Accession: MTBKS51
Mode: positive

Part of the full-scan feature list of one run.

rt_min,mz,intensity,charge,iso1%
4.90,679.140,1.1e2,-,-
4.90,351.005,7.3e1,-,-
4.90,739.080,6.3e1,-,-
4.90,176.043,4.6e1,-,-
4.90,695.140,4.2e1,-,-
4.90,331.113,4.2e1,-,-
4.90,439.998,3.4e1,-,-
4.90,364.060,3.3e1,-,-
4.90,1072.144,3.3e1,-,-
4.90,547.128,3.2e1,-,-
4.90,391.052,3.0e1,-,-
4.91,229.973,6.9e1,-,-
4.92,350.002,1.3e2,-,-
4.92,469.176,1.2e2,-,-
4.92,394.003,8.3e1,-,-
4.92,355.062,6.5e1,-,-
4.93,102.010,4.1e1,-,-
4.94,251.183,5.4e1,-,-
4.95,365.164,8.5e1,-,-
4.96,393.994,8.9e1,-,-
4.96,719.087,6.9e1,-,-
4.97,372.123,7.6e1,-,-
4.97,342.081,5.0e1,-,-
4.97,254.082,3.3e1,-,-
4.98,339.064,1.1e2,-,-
4.98,1075.150,7.8e1,-,-
4.98,393.011,2.9e1,-,-
4.99,733.091,6.2e1,-,-
4.99,251.178,3.2e1,-,-
4.99,386.140,3.1e1,-,-
5.00,732.096,4.5e1,-,-
5.01,176.068,8.1e1,-,-
5.02,209.149,3.6e1,-,-
5.06,341.134,3.9e1,-,-
5.08,182.188,7.7e1,-,-
5.10,102.012,4.5e1,-,-
5.12,154.986,4.2e1,-,-
5.12,191.143,3.5e1,-,-
5.12,573.258,3.4e1,-,-
5.13,110.016,3.8e1,-,-
5.13,182.964,3.5e1,-,-
5.14,182.078,3.0e1,-,-
5.18,186.954,8.5e1,-,-
5.21,124.110,1.3e2,1,11
5.21,204.085,9.0e1,-,-
5.21,847.241,5.9e1,1,30
5.21,981.353,4.1e1,-,-
5.21,517.011,3.6e1,-,-
5.22,238.087,7.4e1,-,-
5.22,400.136,6.9e1,-,-
5.22,517.025,3.5e1,-,-
5.22,440.061,3.2e1,-,-
5.23,238.092,8.4e1,-,-
5.23,209.151,5.0e1,-,-
5.23,502.048,3.4e1,-,-
5.23,188.107,1.0e2,-,-
5.26,472.148,3.1e1,1,42
5.26,143.037,3.0e1,-,-
5.27,111.981,3.6e1,-,-
5.30,647.123,3.5e1,-,-
5.33,158.001,1.1e2,-,-
5.33,747.311,5.8e1,1,47
5.33,824.319,3.2e1,1,63
5.35,839.327,1.1e2,-,-
5.35,823.323,5.6e1,-,-
5.37,700.251,4.0e1,-,-
5.40,182.973,3.6e1,-,-
5.41,207.062,1.1e2,-,-
5.41,638.235,3.4e1,-,-
5.42,610.205,6.4e1,-,-
5.43,559.141,4.5e1,-,-
5.43,625.202,3.1e1,-,-
5.44,692.093,4.4e1,1,69
5.44,687.120,3.2e1,-,-
5.46,631.125,3.9e1,-,-
5.50,610.201,7.1e1,1,43
5.50,154.990,4.2e1,-,-
5.51,159.962,3.1e1,-,-
5.53,610.211,6.4e1,-,-
5.54,111.979,4.0e1,-,-
5.58,102.011,4.8e1,-,-
5.58,111.982,4.2e1,-,-
5.70,130.006,8.0e1,-,-
5.71,207.156,3.7e1,-,-
5.72,576.175,5.8e1,-,-
5.72,665.274,5.4e1,-,-
5.72,777.332,3.9e1,1,51
5.72,207.062,5.4e1,-,-
5.73,351.098,3.9e1,-,-
5.74,603.274,5.0e1,1,32
5.74,457.201,4.5e1,-,-
5.75,309.221,5.6e1,-,-
5.76,809.312,6.9e1,1,44
5.77,154.988,5.1e1,-,-
5.78,186.952,6.7e1,-,-
5.78,647.102,3.1e1,-,-
5.82,141.958,7.2e1,-,-
5.85,102.011,4.2e1,-,-
5.88,551.087,3.2e1,-,-
5.89,454.080,5.6e1,-,-
5.89,423.121,4.6e1,-,-
5.89,502.080,7.4e1,1,40
5.89,766.140,6.9e1,-,-
5.89,714.274,6.8e1,1,55
5.89,531.034,5.8e1,-,-
5.89,420.142,5.7e1,-,-
5.89,891.274,4.7e1,-,-
5.89,380.148,4.6e1,-,-
5.89,672.148,4.3e1,-,-
5.89,1009.162,3.5e1,-,-
5.89,121.100,3.0e1,-,-
5.90,252.107,1.4e2,-,-
5.90,414.156,1.3e2,-,-
5.90,524.123,7.5e1,1,35
5.90,955.229,6.5e1,-,-
5.90,1026.169,3.4e1,1,82
5.90,415.153,3.0e1,-,-
5.91,502.073,6.3e1,1,47
5.91,899.239,4.7e1,-,-
5.91,170.097,4.2e1,-,-
5.91,436.093,3.7e1,-,-
5.91,979.190,3.4e1,-,-
5.92,434.069,1.3e2,1,26
5.92,516.065,6.5e1,-,-
5.92,892.282,3.9e1,-,-
5.92,186.128,3.7e1,-,-
5.92,523.126,3.7e1,-,-
5.93,474.156,4.2e1,-,-
5.94,891.260,5.3e1,-,-
5.94,219.104,3.1e1,-,-
5.94,401.157,3.0e1,-,-
5.96,619.273,4.2e1,-,-
5.96,449.079,3.9e1,-,-
5.98,369.112,4.1e1,-,-
6.03,154.987,4.1e1,-,-
6.05,369.106,4.1e1,-,-
6.07,141.958,7.5e1,-,-
6.14,535.174,5.1e1,-,-
6.17,517.163,5.2e1,-,-
6.18,823.333,6.4e1,1,63
6.18,808.293,3.6e1,-,-
6.20,102.011,4.6e1,-,-
6.28,805.319,3.7e1,1,33
6.28,143.038,3.6e1,-,-
6.30,128.950,8.9e1,-,-
6.32,597.113,3.9e1,-,-
6.33,576.178,3.8e1,-,-
6.34,191.140,4.1e1,-,-
6.35,596.110,3.7e1,-,-
6.37,525.190,5.3e1,1,48
6.42,525.185,4.6e1,-,-
6.46,102.012,4.9e1,-,-
6.54,154.983,5.0e1,-,-
6.56,111.983,4.3e1,-,-
6.58,159.960,3.4e1,-,-
6.60,186.954,9.8e1,-,-
6.63,141.958,7.1e1,-,-
6.65,149.952,3.7e1,-,-
6.69,102.011,4.3e1,-,-
6.72,169.977,3.6e1,-,-
6.75,111.980,4.3e1,-,-
6.77,159.963,3.5e1,-,-
6.84,158.001,1.3e2,-,-
6.85,130.965,1.1e2,-,-
6.85,102.013,4.9e1,-,-
6.89,182.971,3.6e1,-,-
6.90,171.987,3.2e1,-,-
7.09,154.989,4.2e1,-,-
7.15,169.976,3.6e1,-,-
7.15,111.983,4.1e1,-,-
7.16,115.964,3.2e1,-,-
7.25,100.507,3.0e1,-,-
7.34,102.012,5.3e1,-,-
7.38,182.970,3.9e1,-,-
7.40,154.986,5.0e1,-,-
7.45,169.976,3.3e1,-,-
7.48,149.950,3.2e1,-,-
7.50,186.955,9.5e1,-,-
7.54,102.011,4.7e1,-,-
7.55,115.963,3.5e1,-,-
7.56,154.988,5.1e1,-,-
7.58,169.977,3.4e1,-,-
7.58,149.950,3.4e1,-,-
7.59,139.988,3.0e1,-,-
7.62,186.957,9.0e1,-,-
7.65,169.976,3.0e1,-,-
7.68,182.971,4.3e1,-,-
7.68,102.012,4.2e1,-,-
7.73,149.949,3.5e1,-,-
7.79,111.982,4.7e1,-,-
7.86,159.963,3.0e1,-,-
7.90,159.964,3.2e1,-,-
7.91,128.950,1.0e2,-,-
7.91,149.950,3.4e1,-,-
7.93,115.963,3.4e1,-,-
7.93,143.037,3.4e1,-,-
7.94,141.958,7.7e1,-,-
7.96,149.952,4.2e1,-,-
7.96,518.106,3.2e1,-,-
7.98,482.219,4.6e1,-,-
